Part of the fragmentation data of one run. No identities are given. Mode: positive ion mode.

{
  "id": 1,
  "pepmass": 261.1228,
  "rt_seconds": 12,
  "Mz": [236.958, 105.029, 193.076, 184.978, 193.003, 218.979, 104.013, 219.994, 214.989, 221.069, 116.982, 145.976, 217.049, 220.962, 219.952, 241.090, 186.066, 241.146],
  "ab": [100, 35, 26, 20, 20, 20, 19, 19, 18, 18, 17, 17, 16, 16, 16, 16, 15, 15]
}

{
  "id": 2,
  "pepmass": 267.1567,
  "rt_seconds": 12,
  "Mz": [220.983, 219.986, 244.001, 243.001, 221.987, 202.975, 267.159, 201.972, 156.966, 192.990, 241.998, 183.962, 218.987, 84.956, 184.957, 205.071, 233.971, 131.084],
  "ab": [100, 84, 37, 27, 22, 20, 16, 16, 13, 12, 12, 11, 11, 9, 9, 9, 9, 9]
}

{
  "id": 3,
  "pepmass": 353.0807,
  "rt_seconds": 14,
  "Mz": [272.064, 281.075, 200.046, 219.023, 263.059, 192.018, 155.021, 273.058, 283.034, 264.076, 204.988, 216.017, 262.067, 282.044, 306.075, 203.047, 351.202, 259.002],
  "ab": [100, 35, 16, 16, 16, 14, 13, 12, 12, 12, 12, 11, 9, 9, 8, 8, 8, 7]
}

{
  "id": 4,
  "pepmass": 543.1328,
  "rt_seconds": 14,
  "Mz": [543.133, 362.096, 365.104, 272.065, 281.071, 273.083, 363.106, 200.041, 245.050, 383.099, 441.091, 366.104, 381.077, 425.105, 263.059, 145.047, 274.080, 540.190],
  "ab": [100, 85, 43, 28, 21, 13, 12, 10, 6, 6, 6, 6, 5, 5, 5, 5, 5, 5]
}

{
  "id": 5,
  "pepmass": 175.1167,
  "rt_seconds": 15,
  "Mz": [175.117, 159.073, 116.068, 113.067, 130.094, 160.079, 164.034, 158.091, 112.077, 133.093, 141.065, 137.023, 156.082, 173.037, 115.083, 114.052, 147.004, 127.030],
  "ab": [100, 52, 10, 6, 5, 2, 2, 2, 2, 2, 2, 1, 1, 1, 1, 1, 1, 1]
}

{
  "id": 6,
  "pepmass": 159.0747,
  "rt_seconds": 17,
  "Mz": [159.076, 113.067, 114.049, 131.016, 112.070, 141.090, 87.085, 102.051, 115.080, 130.046, 122.010, 124.999, 132.984, 138.012, 99.040, 107.949, 126.010],
  "ab": [100, 49, 16, 11, 8, 8, 7, 7, 7, 7, 6, 6, 6, 6, 6, 6, 5]
}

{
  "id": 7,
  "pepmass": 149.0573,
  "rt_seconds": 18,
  "Mz": [149.057, 130.046, 84.039, 102.050, 105.031, 131.050, 88.036, 133.010, 103.055, 144.034, 85.028, 104.048, 127.058, 134.039, 86.042, 93.013, 119.032, 120.021],
  "ab": [100, 29, 21, 16, 9, 5, 4, 3, 2, 2, 2, 1, 1, 1, 1, 1, 1, 1]
}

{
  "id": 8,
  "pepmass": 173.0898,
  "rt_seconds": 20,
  "Mz": [173.090, 116.067, 128.104, 127.083, 113.056, 130.049, 146.987, 150.015, 126.054, 137.019, 113.021, 133.013, 98.055, 125.019, 128.979, 140.025, 154.962, 95.049],
  "ab": [100, 57, 30, 20, 15, 14, 13, 10, 8, 8, 8, 8, 7, 7, 7, 7, 7, 7]
}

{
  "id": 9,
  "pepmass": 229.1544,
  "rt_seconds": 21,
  "Mz": [229.154, 149.058, 130.047, 150.059, 116.067, 142.083, 105.028, 211.099, 171.075, 170.083, 213.087, 139.032, 168.071, 144.954, 196.060, 171.049, 154.033, 193.042],
  "ab": [100, 12, 3, 2, 2, 2, 2, 2, 1, 1, 1, 1, 1, 1, 1, 1, 1, 1]
}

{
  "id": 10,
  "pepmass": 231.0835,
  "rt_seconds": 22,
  "Mz": [231.084, 86.092, 176.992, 188.127, 150.089, 188.037, 213.105, 142.086, 184.065, 158.974, 152.071, 185.092, 85.033, 195.130, 184.022, 198.102, 213.047, 143.089],
  "ab": [100, 36, 30, 22, 22, 22, 21, 20, 19, 19, 17, 17, 16, 16, 16, 16, 16, 15]
}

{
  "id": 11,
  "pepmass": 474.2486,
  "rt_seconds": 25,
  "Mz": [132.098, 163.074, 86.091, 262.112, 164.079, 233.079, 261.115, 133.105, 337.105, 338.169, 471.094, 271.933, 318.022, 288.042, 305.066, 283.047, 105.029, 228.978],
  "ab": [100, 33, 27, 11, 11, 10, 8, 8, 7, 7, 6, 6, 5, 5, 5, 4, 4, 4]
}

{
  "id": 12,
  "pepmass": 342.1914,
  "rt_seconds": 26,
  "Mz": [132.100, 163.072, 86.090, 105.031, 265.995, 133.102, 189.052, 248.041, 164.075, 134.108, 181.121, 183.144, 253.982, 129.094, 145.046, 194.997, 311.069, 235.048],
  "ab": [100, 85, 19, 12, 8, 6, 6, 6, 6, 5, 5, 5, 5, 5, 5, 5, 5, 4]
}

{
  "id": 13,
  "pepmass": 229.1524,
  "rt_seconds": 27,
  "Mz": [229.154, 149.057, 184.058, 105.030, 221.023, 186.950, 100.072, 211.098, 168.071, 142.085, 215.052, 166.056, 84.064, 167.071, 213.082, 76.029, 84.020, 99.040],
  "ab": [100, 17, 10, 6, 5, 4, 3, 3, 3, 3, 3, 2, 2, 2, 2, 2, 2, 2]
}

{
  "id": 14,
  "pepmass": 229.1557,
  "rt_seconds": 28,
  "Mz": [229.154, 149.057, 166.048, 184.061, 150.061, 142.081, 197.048, 138.057, 211.098, 157.999, 141.013, 211.063, 167.073, 123.999, 129.099, 183.032, 183.087, 204.115],
  "ab": [100, 28, 6, 6, 5, 5, 4, 3, 3, 3, 3, 2, 2, 2, 2, 2, 2, 2]
}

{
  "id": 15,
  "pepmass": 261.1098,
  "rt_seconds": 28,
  "Mz": [261.107, 86.092, 148.059, 179.003, 225.037, 242.136, 87.092, 167.013, 102.058, 205.063, 210.172, 237.027, 190.071, 176.095, 200.968, 201.000, 225.153, 191.022],
  "ab": [100, 17, 15, 10, 10, 7, 7, 7, 6, 6, 6, 6, 6, 6, 6, 6, 6, 5]
}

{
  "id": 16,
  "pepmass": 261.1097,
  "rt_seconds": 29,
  "Mz": [261.112, 86.092, 148.057, 191.040, 227.060, 166.132, 200.131, 167.044, 194.081, 133.926, 191.015, 229.059, 86.945, 91.036, 110.027, 165.162, 222.960, 97.026],
  "ab": [100, 16, 9, 6, 6, 5, 5, 5, 5, 5, 5, 5, 4, 4, 4, 4, 4, 4]
}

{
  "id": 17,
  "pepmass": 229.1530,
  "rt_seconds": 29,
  "Mz": [229.154, 149.057, 184.059, 197.045, 150.058, 105.027, 170.061, 186.955, 213.123, 167.064, 125.057, 153.946, 222.989, 205.963, 124.073, 142.085, 146.956, 192.054],
  "ab": [100, 16, 14, 5, 4, 3, 3, 3, 3, 3, 3, 3, 2, 2, 2, 2, 2, 2]
}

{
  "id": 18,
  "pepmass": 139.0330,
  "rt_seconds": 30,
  "Mz": [139.037, 121.032, 137.021, 111.002, 128.981, 97.060, 115.996, 109.022, 125.020],
  "ab": [100, 12, 8, 7, 7, 6, 5, 5, 5]
}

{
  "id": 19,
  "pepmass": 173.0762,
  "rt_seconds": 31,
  "Mz": [173.077, 130.083, 154.999, 142.993, 113.056, 144.044, 110.072, 155.068, 95.043, 128.102, 113.962, 127.073, 130.984, 154.083, 165.041, 155.100, 159.093, 134.964],
  "ab": [100, 6, 6, 4, 3, 3, 3, 3, 3, 3, 2, 2, 2, 2, 2, 2, 2, 2]
}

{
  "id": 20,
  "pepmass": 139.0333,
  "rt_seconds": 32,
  "Mz": [139.033, 122.053, 109.098],
  "ab": [100, 10, 6]
}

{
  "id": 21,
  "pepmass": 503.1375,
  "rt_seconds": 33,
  "Mz": [503.137, 341.085, 340.070, 229.074, 177.013, 367.218, 352.650, 163.058, 256.047, 365.129, 387.079, 162.087, 317.087, 325.084, 399.104, 200.071, 218.017, 186.084],
  "ab": [100, 16, 6, 5, 5, 4, 4, 3, 3, 3, 3, 3, 3, 3, 3, 3, 3, 3]
}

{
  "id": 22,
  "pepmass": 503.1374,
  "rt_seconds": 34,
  "Mz": [503.138, 341.088, 342.092, 325.095, 326.042, 324.022, 365.094, 318.052, 317.089, 127.032, 191.065, 240.970, 326.091, 189.074, 249.037, 249.062, 400.115, 219.017],
  "ab": [100, 12, 7, 5, 4, 4, 3, 3, 3, 2, 2, 2, 2, 2, 2, 2, 2, 2]
}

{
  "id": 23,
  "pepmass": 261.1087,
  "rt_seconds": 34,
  "Mz": [261.109, 218.984, 205.032, 145.045, 221.055, 215.013, 229.031, 247.039, 116.053, 186.052, 191.026, 243.142, 182.034, 196.046, 143.044, 159.029, 221.009, 202.949],
  "ab": [100, 10, 8, 8, 8, 8, 7, 7, 7, 6, 6, 6, 6, 6, 6, 6, 6, 5]
}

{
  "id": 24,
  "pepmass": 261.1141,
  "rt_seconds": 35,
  "Mz": [225.972, 237.035, 218.139, 145.045, 227.095, 150.981, 183.037, 188.039, 226.143, 230.080, 243.082, 251.006, 133.013, 219.021, 139.031, 162.986, 116.030, 242.141],
  "ab": [100, 73, 68, 57, 57, 52, 52, 48, 48, 48, 48, 48, 45, 45, 43, 41, 36, 36]
}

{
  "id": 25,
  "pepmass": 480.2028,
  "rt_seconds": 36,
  "Mz": [166.085, 120.077, 337.102, 233.081, 167.087, 157.044, 267.135, 283.091, 223.060, 338.108, 271.143, 312.991, 374.099, 103.051, 332.967, 362.990, 131.048, 267.093],
  "ab": [100, 28, 17, 11, 10, 8, 8, 7, 6, 6, 6, 5, 5, 5, 5, 5, 5, 5]
}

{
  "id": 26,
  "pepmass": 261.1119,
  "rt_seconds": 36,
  "Mz": [261.110, 159.075, 97.029, 147.034, 174.186, 227.169, 170.030, 187.185, 141.973, 172.034, 103.020, 203.002, 259.062, 231.068, 167.028, 229.003, 231.018, 136.917],
  "ab": [100, 8, 7, 6, 6, 6, 6, 5, 4, 4, 4, 4, 4, 4, 4, 4, 3, 3]
}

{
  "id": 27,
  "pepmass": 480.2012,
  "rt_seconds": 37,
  "Mz": [166.084, 120.078, 337.103, 167.089, 233.075, 199.054, 303.081, 249.065, 395.017, 270.063, 272.119, 167.017, 168.088, 225.069, 434.985, 283.074, 331.023, 338.106],
  "ab": [100, 16, 11, 11, 5, 4, 4, 4, 4, 3, 3, 3, 3, 3, 3, 3, 3, 3]
}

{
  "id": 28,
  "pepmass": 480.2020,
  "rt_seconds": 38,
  "Mz": [166.084, 120.077, 167.086, 337.111, 121.083, 149.054, 365.145, 399.974, 164.036, 166.046, 335.036, 267.143, 319.129, 335.013, 362.986, 193.046, 325.090, 351.054],
  "ab": [100, 24, 17, 11, 7, 5, 4, 3, 3, 2, 2, 2, 2, 2, 2, 2, 2, 2]
}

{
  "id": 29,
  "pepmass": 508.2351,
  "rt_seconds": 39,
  "Mz": [166.084, 337.100, 120.079, 167.081, 365.135, 338.108, 149.036, 375.059, 278.013, 331.030, 339.172, 163.071, 384.003, 265.014, 233.079, 352.097, 357.025, 149.066],
  "ab": [100, 60, 35, 27, 16, 13, 10, 10, 9, 9, 9, 9, 9, 9, 8, 8, 8, 8]
}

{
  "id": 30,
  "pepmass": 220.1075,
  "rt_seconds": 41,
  "Mz": [176.116, 220.107, 95.055, 177.118, 111.076, 209.013, 196.023, 206.063, 173.129, 198.032, 89.016, 204.034, 117.073, 99.037, 149.103, 218.136, 94.073, 132.071],
  "ab": [100, 34, 17, 12, 4, 4, 3, 3, 3, 3, 3, 3, 3, 3, 3, 3, 3, 3]
}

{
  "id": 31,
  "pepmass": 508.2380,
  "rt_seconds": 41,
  "Mz": [166.085, 337.106, 120.074, 261.109, 374.995, 335.020, 157.021, 296.126, 166.050, 482.792, 484.480, 258.050, 393.823, 270.104, 284.043, 347.879, 391.018, 121.062],
  "ab": [100, 63, 38, 12, 10, 9, 9, 9, 8, 8, 8, 7, 7, 7, 7, 7, 7, 6]
}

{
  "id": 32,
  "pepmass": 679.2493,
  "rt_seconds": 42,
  "Mz": [365.137, 337.102, 366.138, 338.108, 339.133, 531.011, 566.290, 239.132, 466.881, 471.359, 572.050, 645.001, 593.924, 635.637, 316.825, 469.066, 474.125, 163.073],
  "ab": [100, 60, 27, 18, 5, 5, 4, 4, 4, 4, 4, 4, 4, 4, 3, 3, 3, 3]
}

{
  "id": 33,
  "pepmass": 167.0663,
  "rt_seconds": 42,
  "Mz": [120.078, 167.066, 121.079, 149.057, 103.049, 143.993, 105.027, 139.105, 163.027, 84.953, 131.047, 125.986, 131.019, 133.024, 102.968, 133.049, 153.089, 140.066],
  "ab": [100, 24, 8, 5, 5, 4, 3, 3, 3, 2, 2, 2, 2, 2, 2, 2, 2, 2]
}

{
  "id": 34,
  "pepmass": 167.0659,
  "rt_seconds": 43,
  "Mz": [120.078, 167.065, 125.985, 139.085, 144.044, 144.018, 146.059, 131.046, 120.978, 121.083, 162.021, 149.049, 84.955, 103.050, 152.019, 158.163],
  "ab": [100, 86, 8, 7, 7, 6, 6, 6, 6, 6, 6, 5, 5, 5, 5, 5]
}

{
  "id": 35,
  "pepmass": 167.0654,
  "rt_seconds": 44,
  "Mz": [167.067, 120.078, 125.983, 84.955, 105.028, 121.084, 163.029, 126.984, 141.046, 152.039, 127.026, 143.998, 144.016, 155.038, 140.018, 105.008, 106.037, 158.997],
  "ab": [100, 51, 16, 13, 9, 9, 9, 7, 6, 6, 6, 6, 6, 6, 6, 5, 5, 5]
}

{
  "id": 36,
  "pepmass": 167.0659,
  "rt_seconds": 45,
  "Mz": [167.066, 105.032, 119.034, 139.038, 146.038, 133.023, 149.030, 93.066, 145.053, 109.062, 152.030, 152.868, 120.076, 151.983, 121.079, 126.940],
  "ab": [100, 26, 15, 10, 10, 9, 9, 9, 9, 8, 8, 8, 7, 6, 6, 6]
}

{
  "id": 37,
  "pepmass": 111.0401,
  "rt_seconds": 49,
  "Mz": [111.040, 88.956, 99.938],
  "ab": [100, 10, 5]
}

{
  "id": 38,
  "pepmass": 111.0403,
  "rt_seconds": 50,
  "Mz": [111.041, 87.000, 96.006, 95.080, 106.013],
  "ab": [100, 17, 8, 7, 7]
}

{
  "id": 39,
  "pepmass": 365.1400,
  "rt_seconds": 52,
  "Mz": [365.136, 233.078, 231.102, 219.073, 211.008, 241.008, 142.055, 205.098, 237.062, 289.024, 319.124, 177.053, 209.146, 291.103, 219.987, 123.051, 285.060, 292.904],
  "ab": [100, 10, 3, 3, 2, 2, 2, 2, 2, 2, 2, 2, 2, 2, 2, 2, 2, 2]
}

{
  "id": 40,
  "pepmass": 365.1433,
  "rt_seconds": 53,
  "Mz": [233.077, 283.696, 243.083, 259.059, 313.203, 289.111, 350.110, 219.120, 296.098, 135.118, 248.997, 105.029, 300.109, 320.992, 317.075, 168.105, 336.999, 296.074],
  "ab": [100, 27, 20, 20, 19, 19, 19, 18, 18, 17, 17, 16, 16, 16, 15, 15, 15, 14]
}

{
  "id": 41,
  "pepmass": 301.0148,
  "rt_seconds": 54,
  "Mz": [221.058, 186.090, 222.062, 223.056, 157.083, 203.069, 259.053, 170.069, 150.982, 240.088, 242.955, 223.023, 139.110, 204.047, 85.026, 142.051, 243.061, 256.033],
  "ab": [100, 26, 20, 20, 9, 7, 5, 5, 4, 4, 4, 4, 3, 3, 3, 3, 3, 3]
}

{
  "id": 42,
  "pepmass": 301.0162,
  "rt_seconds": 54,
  "Mz": [221.059, 223.056, 186.090, 222.062, 301.019, 157.078, 204.028, 185.080, 145.083, 219.057, 290.116, 259.087, 144.046, 224.059, 228.995, 226.951, 255.920, 284.162],
  "ab": [100, 22, 15, 11, 8, 6, 6, 4, 4, 3, 3, 3, 3, 3, 3, 2, 2, 2]
}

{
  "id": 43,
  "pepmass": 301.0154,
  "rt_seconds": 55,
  "Mz": [221.057, 223.056, 186.089, 185.084, 222.057, 299.144, 157.077, 173.053, 220.040, 170.047, 189.122, 246.982, 247.938, 279.012, 117.094, 144.959, 177.052, 187.078],
  "ab": [100, 21, 18, 17, 15, 5, 5, 4, 4, 3, 3, 3, 3, 3, 3, 3, 3, 3]
}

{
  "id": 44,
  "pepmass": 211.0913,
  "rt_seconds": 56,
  "Mz": [149.056, 105.030, 211.091, 150.059, 189.007, 193.151, 123.040, 197.010, 89.055, 120.076, 165.051, 187.001, 95.045, 187.025, 205.042, 98.015, 149.024, 151.061],
  "ab": [100, 38, 19, 8, 5, 5, 4, 4, 4, 4, 4, 4, 3, 3, 3, 3, 3, 3]
}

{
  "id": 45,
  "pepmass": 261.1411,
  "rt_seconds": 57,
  "Mz": [243.129, 126.087, 180.023, 126.041, 86.090, 210.971, 203.987, 186.119, 186.067, 162.035, 237.067, 246.001, 91.033, 143.100],
  "ab": [100, 25, 25, 24, 20, 20, 17, 16, 15, 14, 13, 13, 12, 12]
}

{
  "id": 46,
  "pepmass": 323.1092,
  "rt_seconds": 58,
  "Mz": [323.110, 243.039, 248.021, 122.060, 304.134, 230.065, 85.059, 97.065, 251.079, 177.002, 164.052, 263.078, 123.042, 152.054, 306.085, 286.130, 305.225, 214.930],
  "ab": [100, 17, 8, 7, 7, 7, 7, 6, 6, 6, 6, 6, 5, 5, 5, 5, 5, 5]
}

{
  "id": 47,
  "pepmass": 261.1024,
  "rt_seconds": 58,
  "Mz": [243.135, 197.130, 118.086, 178.023, 191.153, 185.122, 132.102, 84.049, 245.990, 164.987, 225.132, 219.050, 102.044, 246.907, 258.977, 136.919, 217.095, 122.972],
  "ab": [100, 61, 56, 56, 52, 50, 48, 44, 44, 42, 39, 37, 35, 35, 35, 34, 32, 31]
}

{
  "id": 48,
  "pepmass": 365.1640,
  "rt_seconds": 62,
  "Mz": [233.080, 157.082, 243.040, 187.029, 247.043, 225.079, 205.014, 307.264, 223.120, 259.031, 189.075, 261.125, 87.040, 181.037, 301.154, 306.953, 331.907, 187.001],
  "ab": [100, 29, 16, 15, 13, 12, 12, 12, 11, 11, 11, 11, 10, 10, 10, 10, 10, 10]
}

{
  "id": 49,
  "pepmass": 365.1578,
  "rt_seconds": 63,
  "Mz": [233.079, 191.058, 289.052, 157.086, 251.075, 234.080, 271.025, 363.239, 148.984, 245.043, 249.062, 203.061, 207.019, 348.116, 189.067, 196.058, 236.005, 279.068],
  "ab": [100, 38, 29, 24, 24, 24, 20, 20, 17, 16, 16, 15, 15, 15, 15, 15, 15, 15]
}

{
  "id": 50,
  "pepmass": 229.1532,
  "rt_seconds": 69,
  "Mz": [149.056, 211.092, 188.052, 197.009, 159.000, 145.930, 99.039, 177.081, 205.011, 105.021, 171.045, 83.079, 177.978, 222.977, 142.045, 163.940, 176.978, 99.001],
  "ab": [100, 13, 11, 9, 9, 8, 7, 7, 7, 7, 7, 6, 6, 6, 6, 6, 6, 5]
}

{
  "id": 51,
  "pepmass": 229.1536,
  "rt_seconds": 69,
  "Mz": [149.058, 229.155, 149.083, 181.950, 205.011, 189.987, 197.014, 135.104, 186.958, 84.952, 203.005, 139.069, 160.042, 118.943, 213.005, 128.051, 141.089, 163.022],
  "ab": [100, 27, 13, 13, 11, 9, 9, 9, 9, 8, 8, 7, 7, 7, 7, 7, 7, 7]
}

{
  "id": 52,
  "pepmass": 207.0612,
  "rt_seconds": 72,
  "Mz": [207.061, 179.015, 144.980, 117.032, 165.053, 142.975, 123.018, 170.094, 186.076, 189.095, 189.030, 140.961, 185.033, 196.950, 106.025, 195.046],
  "ab": [100, 14, 9, 9, 9, 8, 8, 8, 8, 7, 7, 7, 7, 6, 6, 6]
}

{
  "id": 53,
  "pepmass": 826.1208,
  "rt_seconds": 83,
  "Mz": [622.027, 205.095, 623.029, 188.066, 622.073, 417.076, 272.841, 383.818, 540.014, 206.102, 560.756, 558.331, 623.077, 609.382, 141.087, 207.101, 624.061, 415.878],
  "ab": [100, 39, 22, 21, 16, 10, 7, 7, 7, 6, 6, 6, 6, 6, 6, 6, 6, 5]
}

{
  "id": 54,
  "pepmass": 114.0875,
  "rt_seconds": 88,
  "Mz": [114.088, 90.942, 106.937, 79.049, 100.934],
  "ab": [100, 18, 6, 6, 5]
}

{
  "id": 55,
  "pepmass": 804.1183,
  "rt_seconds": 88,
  "Mz": [183.099, 644.006, 143.104, 265.081, 592.454, 181.083, 564.654, 635.985, 487.091, 623.546, 664.912, 707.079, 479.043, 193.887, 279.964, 572.540, 613.635, 622.007],
  "ab": [100, 20, 11, 7, 7, 6, 6, 5, 5, 5, 5, 5, 5, 4, 4, 4, 4, 4]
}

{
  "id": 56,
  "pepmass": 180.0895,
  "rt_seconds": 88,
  "Mz": [180.090, 171.083, 125.093, 131.051, 105.028, 144.058, 150.077, 157.045, 154.077, 170.065, 171.057, 147.042, 166.056, 167.063, 143.100, 157.972, 101.031, 161.060],
  "ab": [100, 61, 25, 16, 9, 9, 9, 9, 9, 7, 7, 6, 6, 6, 5, 5, 5, 4]
}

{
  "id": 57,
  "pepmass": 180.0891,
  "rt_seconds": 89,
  "Mz": [171.084, 180.089, 162.085, 171.806, 175.029, 173.055, 165.030, 83.079, 98.944, 143.103, 109.040, 158.972, 161.013],
  "ab": [100, 64, 13, 10, 10, 8, 7, 7, 6, 6, 6, 5, 5]
}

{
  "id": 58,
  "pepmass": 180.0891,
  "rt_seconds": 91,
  "Mz": [171.084, 180.089, 151.067, 143.102, 150.072, 134.092, 177.172, 107.081, 129.963, 135.056, 151.044, 95.970, 141.019, 169.968, 134.055, 150.982, 167.000, 173.034],
  "ab": [100, 85, 10, 9, 6, 5, 5, 5, 5, 5, 5, 4, 4, 4, 4, 4, 4, 4]
}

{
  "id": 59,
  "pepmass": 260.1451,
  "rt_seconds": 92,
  "Mz": [180.089, 171.084, 143.104, 217.074, 162.079, 125.091, 132.098, 218.075, 86.093, 215.041, 130.049, 198.083, 243.029, 147.073, 213.023, 181.050, 169.027, 199.061],
  "ab": [100, 43, 27, 12, 12, 9, 9, 8, 6, 6, 4, 4, 4, 4, 4, 3, 3, 3]
}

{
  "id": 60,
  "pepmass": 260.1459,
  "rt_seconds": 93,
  "Mz": [180.090, 171.085, 143.104, 243.030, 217.076, 181.093, 199.063, 244.117, 132.098, 215.029, 132.081, 125.089, 198.110, 195.947, 238.059, 241.056, 203.053, 133.103],
  "ab": [100, 48, 43, 10, 10, 9, 8, 7, 6, 5, 5, 4, 4, 4, 3, 3, 3, 3]
}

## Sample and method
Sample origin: Homo sapiens
Mass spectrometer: maXis
Sample: material: skin; clinical group: healthy
Dataset: DrugMetabolism
Keywords: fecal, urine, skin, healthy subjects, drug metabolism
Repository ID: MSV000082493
